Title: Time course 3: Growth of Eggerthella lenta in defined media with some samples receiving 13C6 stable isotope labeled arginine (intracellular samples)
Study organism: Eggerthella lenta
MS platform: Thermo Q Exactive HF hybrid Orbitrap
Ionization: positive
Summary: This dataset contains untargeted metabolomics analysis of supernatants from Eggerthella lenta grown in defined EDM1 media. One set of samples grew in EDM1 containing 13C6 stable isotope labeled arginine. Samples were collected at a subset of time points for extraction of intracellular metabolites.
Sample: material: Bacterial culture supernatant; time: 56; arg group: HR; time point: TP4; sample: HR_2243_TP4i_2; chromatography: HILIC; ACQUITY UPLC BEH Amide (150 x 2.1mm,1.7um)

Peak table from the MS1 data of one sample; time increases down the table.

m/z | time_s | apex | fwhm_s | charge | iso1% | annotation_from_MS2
116.1072 | 62 | 1.5e7 | 2 | - | - |
145.1702 | 62 | 1.2e7 | 2 | 1 | 6 |
72.0809 | 62 | 5.8e6 | 2 | - | - |
114.0915 | 62 | 5.0e6 | 2 | - | - |
100.1122 | 62 | 4.7e6 | 2 | - | - |
186.1968 | 62 | 3.5e6 | 2 | - | - |
159.1495 | 62 | 2.3e6 | 2 | - | - |
117.1388 | 62 | 2.1e6 | 2 | - | - |
73.0762 | 62 | 1.6e6 | 2 | - | - |
199.9757 | 62 | 1.4e6 | 3 | - | - |
144.1385 | 62 | 1.3e6 | 2 | - | - |
88.0758 | 62 | 1.0e6 | 3 | - | - |
70.0653 | 62 | 1.0e6 | 2 | - | - |
287.8893 | 63 | 2.4e7 | 4 | 1 | 7 |
97.9689 | 63 | 2.3e7 | 3 | 1 | 2 |
113.9639 | 63 | 8.4e6 | 16 | - | - |
336.3266 | 63 | 6.1e6 | 2 | 1 | 20 |
139.9635 | 63 | 5.7e6 | 16 | 1 | 3 |
526.4323 | 63 | 5.1e6 | 2 | 1 | 30 |
105.9540 | 63 | 4.3e6 | 4 | - | - |
121.9664 | 63 | 3.4e6 | 4 | - | - |
512.4166 | 63 | 3.0e6 | 2 | - | - |
140.9620 | 63 | 2.9e6 | 11 | 1 | 19 |
285.8940 | 63 | 2.8e6 | 4 | - | - |
433.8197 | 63 | 2.0e6 | 4 | - | - |
584.4742 | 63 | 1.9e6 | 2 | - | - |
359.8192 | 63 | 1.5e6 | 4 | - | - |
392.7930 | 63 | 1.5e6 | 4 | - | - |
318.7927 | 63 | 1.5e6 | 3 | - | - |
95.9736 | 63 | 1.4e6 | 16 | - | - |
145.9547 | 63 | 1.4e6 | 4 | - | - |
131.9620 | 63 | 1.4e6 | 4 | - | - |
264.8734 | 63 | 1.2e6 | 4 | - | - |
98.9615 | 63 | 1.2e6 | 4 | - | - |
538.7236 | 63 | 1.2e6 | 3 | - | - |
286.8921 | 63 | 1.1e6 | 4 | - | - |
364.7981 | 63 | 1.0e6 | 3 | - | - |
100.9321 | 63 | 8.5e5 | 16 | - | - |
276.1810 | 63 | 8.3e5 | 3 | - | - |
482.4060 | 63 | 8.2e5 | 3 | - | - |
468.3902 | 63 | 7.9e5 | 2 | - | - |
460.2702 | 64 | 1.6e8 | 3 | 1 | 28 |
432.2388 | 64 | 6.8e7 | 2 | 1 | 27 |
415.2122 | 64 | 3.0e7 | 3 | 1 | 26 |
103.9557 | 64 | 9.9e6 | 4 | - | - |
159.9694 | 64 | 9.7e6 | 24 | 1 | 2 |
184.9858 | 64 | 7.1e6 | 37 | 1 | 5 |
488.3014 | 64 | 6.5e6 | 3 | - | - |
570.4586 | 64 | 6.2e6 | 3 | 1 | 31 |
163.1332 | 64 | 5.3e6 | 3 | - | - |
143.9594 | 64 | 3.3e6 | 15 | - | - |
556.4430 | 64 | 3.2e6 | 2 | 1 | 30 |
119.0857 | 64 | 3.1e6 | 3 | 1 | 8 |
150.0916 | 64 | 2.6e6 | 2 | - | - |
453.1682 | 64 | 2.5e6 | 2 | 1 | 29 |
145.9858 | 64 | 2.4e6 | 4 | 1 | 13 |
484.3853 | 64 | 2.4e6 | 2 | - | - |
72.9373 | 64 | 1.6e6 | 17 | - | - |
628.5005 | 64 | 1.4e6 | 3 | - | - |
370.3321 | 64 | 1.4e6 | 3 | 1 | 28 |
123.9646 | 64 | 1.2e6 | 4 | - | - |
115.0682 | 64 | 1.2e6 | 2 | - | - |
91.0544 | 64 | 9.8e5 | 3 | - | - |
515.1375 | 64 | 9.2e5 | 2 | - | - |
228.1962 | 64 | 1.9e7 | 3 | 1 | 14 |
279.0939 | 64 | 1.2e7 | 2 | 1 | 18 |
273.2541 | 64 | 6.3e6 | 3 | 1 | 17 |
614.4849 | 64 | 3.9e6 | 3 | 1 | 36 |
528.4118 | 64 | 2.0e6 | 2 | - | - |
240.1963 | 64 | 1.3e6 | 3 | - | - |
590.4278 | 64 | 1.0e6 | 2 | - | - |
207.1596 | 64 | 8.7e5 | 3 | - | - |
308.2073 | 65 | 6.9e6 | 2 | 1 | 16 |
404.2074 | 65 | 4.9e6 | 2 | 1 | 25 |
336.2386 | 65 | 4.5e6 | 2 | 1 | 15 |
214.1803 | 65 | 3.5e6 | 3 | 1 | 14 |
387.1808 | 65 | 2.5e6 | 2 | 1 | 25 |
291.1807 | 65 | 2.3e6 | 2 | - | - |
658.5115 | 65 | 2.3e6 | 2 | - | - |
600.4692 | 65 | 1.8e6 | 2 | - | - |
259.2386 | 65 | 1.4e6 | 2 | - | - |
140.9960 | 65 | 1.3e6 | 37 | - | - |
219.1876 | 65 | 3.4e7 | 2 | 1 | 12 |
152.1073 | 65 | 2.1e6 | 3 | - | - |
702.5380 | 65 | 1.6e6 | 2 | - | - |
644.4956 | 65 | 1.5e6 | 2 | - | - |
572.4382 | 65 | 1.4e6 | 2 | - | - |
200.1648 | 66 | 1.5e6 | 2 | - | - |
372.3479 | 66 | 1.3e6 | 3 | 1 | 26 |
256.3004 | 66 | 2.5e7 | 2 | 1 | 17 |
194.1180 | 66 | 2.3e7 | 2 | 1 | 11 |
341.2806 | 66 | 1.0e7 | 2 | 1 | 19 | CUDA (internal standard), C19H36N2O3 [M+H]+
251.1858 | 66 | 9.5e6 | 2 | 1 | 12 |
284.3317 | 66 | 4.5e6 | 2 | 1 | 19 |
388.3429 | 66 | 3.7e6 | 2 | 1 | 23 |
102.0915 | 66 | 2.9e6 | 2 | - | - |
326.3787 | 66 | 2.9e6 | 2 | 1 | 25 |
386.3272 | 66 | 2.3e6 | 2 | - | - |
332.3318 | 66 | 2.2e6 | 2 | - | - |
216.1961 | 66 | 2.1e6 | 2 | - | - |
352.3216 | 66 | 2.1e6 | 2 | 1 | 23 |
437.3747 | 66 | 2.0e6 | 2 | 1 | 28 |
304.3004 | 66 | 1.9e6 | 2 | - | - |
416.3743 | 66 | 1.3e6 | 2 | - | - |
312.3630 | 66 | 1.3e6 | 2 | - | - |
272.2225 | 66 | 1.1e6 | 2 | - | - |
233.1672 | 66 | 1.1e6 | 2 | - | - |
296.2437 | 66 | 1.1e6 | 2 | - | - |
172.1336 | 66 | 1.0e6 | 3 | - | - |
186.1492 | 66 | 9.7e5 | 10 | - | - |
135.1018 | 66 | 9.6e5 | 2 | - | - |
97.0650 | 66 | 8.7e5 | 2 | - | - |
123.0807 | 66 | 8.6e5 | 5 | - | - |
242.1757 | 66 | 8.0e5 | 2 | - | - |
352.2336 | 66 | 7.9e5 | 2 | - | - |
227.1645 | 66 | 7.8e5 | 2 | - | - |
182.9854 | 67 | 5.5e7 | 35 | 1 | 5 |
244.1912 | 67 | 1.9e7 | 2 | 1 | 12 | C13H26NO3+
226.1806 | 67 | 1.0e7 | 2 | 1 | 13 |
98.5122 | 67 | 7.0e6 | 2 | - | - |
235.1908 | 67 | 4.2e6 | 2 | - | - |
230.2482 | 67 | 3.6e6 | 2 | - | - |
110.0202 | 67 | 3.1e6 | 2 | - | - |
289.2490 | 67 | 2.5e6 | 2 | - | - |
193.1437 | 67 | 2.4e6 | 2 | - | - |
258.2796 | 67 | 1.8e6 | 2 | - | - |
238.2019 | 67 | 1.2e6 | 2 | - | - |
89.5069 | 67 | 1.1e6 | 2 | - | - |
314.3058 | 67 | 1.1e6 | 4 | - | - |
330.3009 | 67 | 9.4e5 | 2 | - | - |
128.1073 | 67 | 9.2e5 | 3 | - | - | C7H14NO+
402.3584 | 67 | 8.8e5 | 2 | - | - |
476.2654 | 67 | 8.7e5 | 2 | - | - |
369.3846 | 67 | 8.3e5 | 2 | - | - |
209.1384 | 67 | 8.1e5 | 2 | - | - |
170.1177 | 67 | 7.8e5 | 7 | - | - |
302.2695 | 68 | 2.7e6 | 3 | 1 | 17 |
212.0746 | 68 | 2.0e6 | 6 | 1 | 15 |
230.1756 | 68 | 1.8e6 | 3 | - | - |
212.1650 | 68 | 1.5e6 | 3 | - | - |
181.9886 | 68 | 1.1e6 | 37 | - | - |
214.0898 | 68 | 3.6e8 | 12 | 1 | 11 |
231.1166 | 68 | 2.1e7 | 11 | 1 | 10 |
118.0653 | 68 | 1.0e7 | 10 | 1 | 8 |
77.0390 | 68 | 1.7e6 | 9 | - | - |
166.0866 | 68 | 1.6e6 | 5 | - | - | Phenylalanine, C9H11NO2 [M+H]+
116.0708 | 68 | 1.3e6 | 85 | - | - |
355.0415 | 68 | 8.7e5 | 11 | 1 | 12 |
196.1699 | 68 | 3.3e7 | 352 | - | - | C12H22NO+
198.1855 | 68 | 1.3e7 | 347 | 1 | 13 |
132.1021 | 68 | 3.9e6 | 60 | - | - |
100.0758 | 70 | 5.8e6 | 8 | 1 | 4 |
103.9557 | 70 | 3.9e6 | 3 | - | - |
118.0864 | 71 | 1.8e6 | 22 | - | - |
250.9730 | 71 | 1.5e6 | 4 | - | - |
396.9033 | 71 | 1.4e6 | 5 | 1 | 15 |
286.2744 | 71 | 1.2e6 | 6 | 1 | 20 |
144.9823 | 71 | 3.4e7 | 7 | - | - |
141.9588 | 71 | 5.7e7 | 5 | - | - |
328.9159 | 71 | 7.1e6 | 10 | 1 | 10 |
180.9901 | 71 | 3.5e6 | 35 | 1 | 6 |
199.9756 | 71 | 1.2e6 | 8 | - | - |
172.9567 | 71 | 9.1e5 | 10 | - | - |
326.9205 | 71 | 8.7e5 | 10 | - | - |
318.7926 | 72 | 9.5e5 | 8 | - | - |
103.9557 | 73 | 3.8e6 | 10 | - | - |
273.0325 | 74 | 3.5e6 | 2 | 1 | 13 |
377.9363 | 74 | 1.8e6 | 2 | - | - |
232.0059 | 74 | 1.1e6 | 2 | - | - |
418.9629 | 74 | 8.1e5 | 2 | - | - |
138.9956 | 74 | 6.4e6 | 37 | - | - |
139.9881 | 74 | 2.6e6 | 37 | - | - |
154.1229 | 74 | 2.2e6 | 3 | 1 | 10 |
110.0202 | 74 | 1.9e6 | 5 | - | - |
359.8191 | 74 | 1.3e6 | 8 | 1 | 9 |
141.9834 | 74 | 9.1e5 | 37 | - | - |
98.5122 | 75 | 3.7e6 | 5 | - | - |
255.0431 | 75 | 1.7e6 | 3 | 1 | 9 |
214.0166 | 75 | 9.1e5 | 4 | - | - |
259.0169 | 75 | 2.2e6 | 2 | - | - |
227.1757 | 75 | 2.0e6 | 4 | - | - |
215.9779 | 75 | 1.8e6 | 1 | - | - |
217.9903 | 75 | 1.7e6 | 2 | - | - |
226.0168 | 75 | 1.5e6 | 1 | - | - |
361.9084 | 75 | 1.2e6 | 1 | - | - |
167.1546 | 76 | 3.0e6 | 10 | 1 | 10 | C10H19N2+
210.1969 | 76 | 2.5e6 | 7 | 1 | 13 |
114.0915 | 76 | 1.2e8 | 5 | - | - | C6H12NO+
312.0435 | 76 | 2.2e6 | 2 | 1 | 15 |
141.9588 | 77 | 4.9e7 | 15 | - | - |
250.9730 | 80 | 3.8e6 | 5 | 1 | 6 |
396.9033 | 80 | 1.3e6 | 6 | 1 | 13 |
244.1912 | 80 | 2.4e7 | 2 | 1 | 13 | C13H26NO3+
226.1806 | 80 | 1.5e7 | 2 | 1 | 13 |
289.2490 | 80 | 2.0e6 | 2 | 1 | 18 |
114.0915 | 81 | 1.4e8 | 5 | 1 | 0 | C6H12NO+
115.0948 | 82 | 9.4e6 | 10 | 1 | 3 |
182.1179 | 82 | 1.5e7 | 5 | 1 | 10 |
230.1755 | 82 | 3.5e6 | 2 | 1 | 12 | C12H24NO3+
212.1650 | 82 | 3.1e6 | 2 | 1 | 13 | C12H22NO2+
